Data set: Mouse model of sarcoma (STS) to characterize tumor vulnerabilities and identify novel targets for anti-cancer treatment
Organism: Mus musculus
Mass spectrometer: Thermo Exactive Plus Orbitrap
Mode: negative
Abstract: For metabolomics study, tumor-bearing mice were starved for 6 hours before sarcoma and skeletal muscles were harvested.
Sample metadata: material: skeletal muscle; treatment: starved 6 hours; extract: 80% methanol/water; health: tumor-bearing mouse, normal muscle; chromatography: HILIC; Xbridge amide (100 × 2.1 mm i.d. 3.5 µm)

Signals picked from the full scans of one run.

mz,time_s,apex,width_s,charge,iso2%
672.142,460,1.8e5,5,-,-
136.964,460,1.8e5,6,-,-
535.049,460,1.7e5,6,-,-
396.995,460,1.4e5,7,-,-
481.061,460,1.4e5,5,-,-
250.973,460,1.3e5,8,-,-
446.064,460,1.2e5,5,-,-
282.558,460,1.2e5,6,-,-
327.130,460,1.1e5,5,-,-
412.990,460,1.1e5,6,-,-
166.975,461,3.5e5,6,-,-
268.974,461,3.3e5,3,-,-
605.054,461,2.9e5,6,-,-
313.044,461,2.7e5,6,-,-
384.995,461,1.9e5,3,-,-
369.001,461,1.4e5,6,-,-
273.002,461,1.3e5,9,-,-
371.014,461,1.2e5,7,-,-
178.973,461,9.9e4,6,-,-
254.959,461,8.3e4,8,-,-
515.022,461,7.8e4,5,-,-
282.021,462,3.3e5,5,-,-
354.974,462,2.1e5,3,-,-
326.979,462,2.1e5,5,-,-
347.253,462,1.8e5,6,-,-
361.066,462,7.9e4,6,-,-
243.027,464,3.5e5,7,-,-
969.300,464,3.0e5,5,-,-
314.906,464,3.0e5,6,-,-
230.007,464,2.9e5,7,-,-
210.028,464,2.2e5,5,-,-
366.027,464,2.1e5,7,-,-
198.918,464,1.4e5,8,-,-
372.994,464,1.3e5,7,-,-
361.019,464,8.0e4,7,-,-
221.984,464,7.0e4,6,-,-
275.017,465,3.3e5,8,-,-
523.999,465,3.3e5,5,-,-
420.022,465,2.9e5,5,-,-
296.979,465,2.3e5,8,-,-
345.025,465,2.0e5,9,-,-
871.323,465,2.0e5,6,-,-
419.065,465,1.9e5,5,-,-
275.089,465,1.9e5,5,-,-
272.054,465,1.7e5,5,-,-
114.020,465,1.7e5,5,-,-
230.530,465,1.7e5,6,-,-
489.042,465,1.6e5,10,-,-
363.036,465,1.4e5,6,-,-
142.051,465,1.3e5,5,-,-
250.039,465,1.3e5,6,-,-
284.978,465,1.3e5,6,-,-
247.047,465,1.2e5,6,-,-
655.071,465,1.2e5,5,-,-
445.962,465,1.2e5,5,-,-
397.056,465,9.0e4,5,-,-
247.094,466,2.7e5,5,-,-
171.041,466,2.3e5,5,-,-
191.067,466,2.2e5,5,-,-
557.093,466,2.0e5,6,-,-
185.057,466,2.0e5,5,-,-
217.012,466,1.9e5,6,-,-
229.036,466,1.8e5,5,-,-
786.143,466,1.1e5,5,-,-
290.967,466,1.1e5,6,-,-
288.051,466,1.0e5,7,-,-
347.999,466,9.4e4,6,-,-
508.013,466,9.2e4,15,-,-
381.078,466,9.1e4,5,-,-
314.989,466,8.8e4,6,-,-
109.977,466,8.8e4,9,-,-
187.109,466,8.2e4,6,-,-
262.129,466,8.1e4,5,-,-
161.057,466,6.1e4,6,-,-
363.963,466,5.4e4,5,-,-
217.083,467,3.3e5,5,-,-
979.260,467,2.4e5,5,-,-
243.099,467,1.7e5,5,-,-
638.032,467,1.5e5,5,-,-
259.065,467,1.4e5,8,-,-
460.028,467,1.4e5,6,-,-
113.036,467,8.7e4,5,-,-
205.035,467,7.5e4,11,-,-
229.083,468,3.0e5,6,-,-
848.191,468,2.7e5,6,-,-
260.089,468,2.1e5,6,-,-
212.065,468,2.0e5,11,-,-
891.153,468,1.6e5,5,-,-
581.118,468,9.8e4,6,-,-
258.930,468,8.8e4,7,-,-
272.073,468,7.1e4,6,-,-
579.062,468,6.3e4,7,-,-
101.024,468,5.6e4,9,-,-
738.142,469,2.1e5,5,-,-
618.171,469,1.6e5,5,-,-
447.032,469,1.3e5,6,-,-
290.100,469,1.2e5,5,-,-
477.042,469,9.7e4,6,-,-
616.083,469,9.6e4,5,-,-
585.078,469,9.4e4,5,-,-
